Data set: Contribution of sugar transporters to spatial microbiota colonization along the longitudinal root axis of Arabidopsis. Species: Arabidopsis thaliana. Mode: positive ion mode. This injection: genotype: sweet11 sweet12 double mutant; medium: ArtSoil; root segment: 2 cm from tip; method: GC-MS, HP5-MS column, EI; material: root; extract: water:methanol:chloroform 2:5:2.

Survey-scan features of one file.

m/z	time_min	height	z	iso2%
133.0	9.28	5.6e3	-	-
102.0	9.28	4.5e3	-	-
217.0	9.28	1.6e3	-	-
206.0	9.28	1.5e3	-	-
103.0	9.29	6.4e3	1	-
205.1	9.29	5.6e3	-	-
117.0	9.29	4.8e3	-	-
307.0	9.29	2.7e3	1	22
101.0	9.29	2.9e3	-	-
182.9	9.29	1.8e3	-	-
119.0	9.29	1.4e3	-	-
341.0	9.30	1.0e4	1	22
429.1	9.30	4.2e3	1	-
324.9	9.30	2.6e3	1	27
431.1	9.30	1.4e3	1	-
222.0	9.31	1.6e3	1	-
199.0	9.31	1.5e3	-	-
135.0	9.32	2.1e3	-	-
86.0	9.32	2.3e3	-	-
285.1	9.33	5.5e3	1	11
174.0	9.33	3.6e3	-	-
145.0	9.34	1.5e3	-	-
241.0	9.35	3.8e3	1	15
255.0	9.35	2.2e3	-	-
256.0	9.35	2.0e3	-	-
99.0	9.36	2.2e3	-	-
143.0	9.37	4.5e3	-	-
115.0	9.37	2.0e3	-	-
343.0	9.38	1.4e3	1	-
324.9	9.39	1.5e3	1	-
341.0	9.39	5.0e3	-	-
429.1	9.39	2.6e3	1	29
342.0	9.39	2.3e3	-	-
312.0	9.40	1.7e3	1	-
103.0	9.42	5.1e3	-	-
117.0	9.42	3.0e3	-	-
191.0	9.42	2.4e3	-	-
240.0	9.43	1.7e3	1	-
193.0	9.44	2.2e3	-	-
268.0	9.45	4.1e3	-	-
